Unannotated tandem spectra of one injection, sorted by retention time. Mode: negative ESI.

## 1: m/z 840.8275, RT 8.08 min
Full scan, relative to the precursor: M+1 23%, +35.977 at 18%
major (above 25% of base peak): 126.9052

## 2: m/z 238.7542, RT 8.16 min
major (above 25% of base peak): 221.0674

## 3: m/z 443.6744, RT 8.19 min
major (above 25% of base peak): 126.9056

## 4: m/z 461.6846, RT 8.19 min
major (above 25% of base peak): 361.7513, 126.9062

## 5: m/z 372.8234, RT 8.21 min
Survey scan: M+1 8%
major (above 25% of base peak): 372.8224, 310.8752, 273.0993, 126.9056

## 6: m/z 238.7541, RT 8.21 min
major (above 25% of base peak): 221.0647, 170.9896

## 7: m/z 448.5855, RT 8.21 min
major (above 25% of base peak): 363.1853, 240.7532, 238.7558, 236.7567, 227.2040, 126.9044

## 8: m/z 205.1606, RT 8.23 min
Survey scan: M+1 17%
major (above 25% of base peak): 205.1607

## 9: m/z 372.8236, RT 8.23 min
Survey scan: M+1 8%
major (above 25% of base peak): 372.8224, 126.9066

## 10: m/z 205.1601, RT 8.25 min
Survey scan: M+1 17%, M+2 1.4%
major (above 25% of base peak): 205.1601
minor (below 5%): 189.1273

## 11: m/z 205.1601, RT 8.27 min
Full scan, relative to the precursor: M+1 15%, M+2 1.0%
major (above 25% of base peak): 205.1599
minor (below 5%): 189.1280

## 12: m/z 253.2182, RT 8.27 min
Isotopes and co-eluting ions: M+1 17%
major (above 25% of base peak): 253.2177

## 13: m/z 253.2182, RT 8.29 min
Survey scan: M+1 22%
major (above 25% of base peak): 253.2169

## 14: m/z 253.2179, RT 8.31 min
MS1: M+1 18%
major (above 25% of base peak): 253.2190
moderate (5-25%): 249.8613

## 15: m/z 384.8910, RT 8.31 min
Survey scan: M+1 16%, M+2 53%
major (above 25% of base peak): 384.8904, 370.8633, 369.8640, 368.8608, 325.1545

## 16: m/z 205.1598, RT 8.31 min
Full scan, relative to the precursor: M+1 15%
major (above 25% of base peak): 205.1604
minor (below 5%): 189.1250

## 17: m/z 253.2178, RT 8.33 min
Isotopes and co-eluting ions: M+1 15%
major (above 25% of base peak): 253.2162
moderate (5-25%): 235.2061

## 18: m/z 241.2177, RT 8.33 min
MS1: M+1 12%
major (above 25% of base peak): 241.2182, 181.7080

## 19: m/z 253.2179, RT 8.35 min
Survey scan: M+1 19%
major (above 25% of base peak): 253.2186
moderate (5-25%): 235.2102

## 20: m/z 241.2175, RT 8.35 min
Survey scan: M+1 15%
major (above 25% of base peak): 241.2176, 222.0672

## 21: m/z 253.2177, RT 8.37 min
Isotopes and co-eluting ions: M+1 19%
major (above 25% of base peak): 253.2179

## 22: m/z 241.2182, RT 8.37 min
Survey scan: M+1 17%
major (above 25% of base peak): 241.2159
moderate (5-25%): 241.2037

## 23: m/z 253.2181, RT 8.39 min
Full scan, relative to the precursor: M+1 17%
major (above 25% of base peak): 253.2171

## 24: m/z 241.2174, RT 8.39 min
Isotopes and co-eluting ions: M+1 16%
major (above 25% of base peak): 241.2175

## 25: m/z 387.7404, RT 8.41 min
major (above 25% of base peak): 387.7385
moderate (5-25%): 386.7478

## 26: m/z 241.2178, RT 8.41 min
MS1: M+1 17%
major (above 25% of base peak): 241.2147

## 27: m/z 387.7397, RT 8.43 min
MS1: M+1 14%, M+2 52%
major (above 25% of base peak): 387.7411
moderate (5-25%): 385.7473, 306.8217

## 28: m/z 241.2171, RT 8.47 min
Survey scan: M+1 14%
major (above 25% of base peak): 241.2190

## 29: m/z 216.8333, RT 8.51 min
major (above 25% of base peak): 172.8395

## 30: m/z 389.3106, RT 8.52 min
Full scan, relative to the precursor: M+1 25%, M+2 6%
major (above 25% of base peak): 220.0888, 208.9302, 126.9027

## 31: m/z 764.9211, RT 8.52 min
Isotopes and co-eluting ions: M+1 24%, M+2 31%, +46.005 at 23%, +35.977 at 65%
major (above 25% of base peak): 126.9049

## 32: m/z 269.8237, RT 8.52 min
major (above 25% of base peak): 269.2474

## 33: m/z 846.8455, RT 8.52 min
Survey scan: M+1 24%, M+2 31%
major (above 25% of base peak): 126.9052
moderate (5-25%): 288.7789
minor (below 5%): 242.7896, 240.7895, 106.1155

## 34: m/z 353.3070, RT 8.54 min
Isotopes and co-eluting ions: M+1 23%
major (above 25% of base peak): 353.3070

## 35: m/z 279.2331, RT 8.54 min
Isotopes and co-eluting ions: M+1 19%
major (above 25% of base peak): 279.2334

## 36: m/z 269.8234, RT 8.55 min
major (above 25% of base peak): 269.2523

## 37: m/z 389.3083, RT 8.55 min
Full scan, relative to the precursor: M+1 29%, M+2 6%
major (above 25% of base peak): 227.1482

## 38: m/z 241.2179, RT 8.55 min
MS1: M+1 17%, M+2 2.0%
major (above 25% of base peak): 241.2183
moderate (5-25%): 111.8108

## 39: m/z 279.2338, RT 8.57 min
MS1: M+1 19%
major (above 25% of base peak): 279.2349

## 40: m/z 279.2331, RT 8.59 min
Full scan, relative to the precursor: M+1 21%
major (above 25% of base peak): 279.2323

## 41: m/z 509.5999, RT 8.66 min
major (above 25% of base peak): 509.6032, 507.6057, 126.9053

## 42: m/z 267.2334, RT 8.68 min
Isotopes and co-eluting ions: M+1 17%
major (above 25% of base peak): 267.2341

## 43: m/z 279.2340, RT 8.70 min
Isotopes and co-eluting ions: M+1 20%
major (above 25% of base peak): 279.2339, 198.9109

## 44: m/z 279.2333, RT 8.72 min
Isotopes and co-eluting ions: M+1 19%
major (above 25% of base peak): 279.2271

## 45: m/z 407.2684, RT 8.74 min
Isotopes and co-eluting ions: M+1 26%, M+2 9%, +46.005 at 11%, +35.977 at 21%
major (above 25% of base peak): 407.2664, 390.2590, 389.2552

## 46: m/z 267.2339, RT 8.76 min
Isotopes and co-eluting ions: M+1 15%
major (above 25% of base peak): 267.2337

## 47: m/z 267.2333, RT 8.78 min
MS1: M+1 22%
major (above 25% of base peak): 267.2344

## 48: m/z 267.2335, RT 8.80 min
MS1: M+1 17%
major (above 25% of base peak): 267.2346
moderate (5-25%): 116.9289

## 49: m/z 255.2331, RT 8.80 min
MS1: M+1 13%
major (above 25% of base peak): 255.2340, 254.2216

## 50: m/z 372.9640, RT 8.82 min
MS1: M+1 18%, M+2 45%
major (above 25% of base peak): 126.9056

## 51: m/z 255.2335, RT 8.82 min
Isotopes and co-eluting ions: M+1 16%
major (above 25% of base peak): 255.2333

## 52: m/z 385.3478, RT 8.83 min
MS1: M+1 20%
major (above 25% of base peak): 126.9056

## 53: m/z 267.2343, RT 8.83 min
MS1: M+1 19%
major (above 25% of base peak): 267.2328

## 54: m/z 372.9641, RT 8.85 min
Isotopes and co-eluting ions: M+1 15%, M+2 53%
major (above 25% of base peak): 372.9596

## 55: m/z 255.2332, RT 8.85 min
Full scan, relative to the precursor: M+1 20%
major (above 25% of base peak): 255.2334
moderate (5-25%): 154.9521

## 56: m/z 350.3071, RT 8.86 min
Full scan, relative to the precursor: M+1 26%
major (above 25% of base peak): 305.1956

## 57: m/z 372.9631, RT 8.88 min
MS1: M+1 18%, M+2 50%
major (above 25% of base peak): 372.9624

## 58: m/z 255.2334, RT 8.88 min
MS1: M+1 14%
major (above 25% of base peak): 255.2338

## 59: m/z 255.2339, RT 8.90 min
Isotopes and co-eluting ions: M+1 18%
major (above 25% of base peak): 255.2337

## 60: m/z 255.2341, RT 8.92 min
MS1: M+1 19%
major (above 25% of base peak): 255.2324

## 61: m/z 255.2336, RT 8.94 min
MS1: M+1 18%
major (above 25% of base peak): 255.2332

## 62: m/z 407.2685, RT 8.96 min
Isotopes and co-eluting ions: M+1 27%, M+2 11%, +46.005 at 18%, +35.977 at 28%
major (above 25% of base peak): 407.2625, 390.2584, 389.2575
moderate (5-25%): 391.2516, 152.9698

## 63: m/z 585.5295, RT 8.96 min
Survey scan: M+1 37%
major (above 25% of base peak): 255.2332
moderate (5-25%): 256.2362
minor (below 5%): 126.9062

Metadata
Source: Asparagopsis taxiformis
Instrument: Bruker timsTOF
Preparation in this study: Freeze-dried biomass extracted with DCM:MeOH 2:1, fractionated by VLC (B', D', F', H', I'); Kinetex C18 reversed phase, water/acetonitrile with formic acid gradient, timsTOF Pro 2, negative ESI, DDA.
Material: gametophyte thalli
Time: Summer
Sampling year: 2023
Run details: chromatography: Reversed phase; Phenomenex Kinetex C18 (50 x 2.1mm,1.7um)
Title: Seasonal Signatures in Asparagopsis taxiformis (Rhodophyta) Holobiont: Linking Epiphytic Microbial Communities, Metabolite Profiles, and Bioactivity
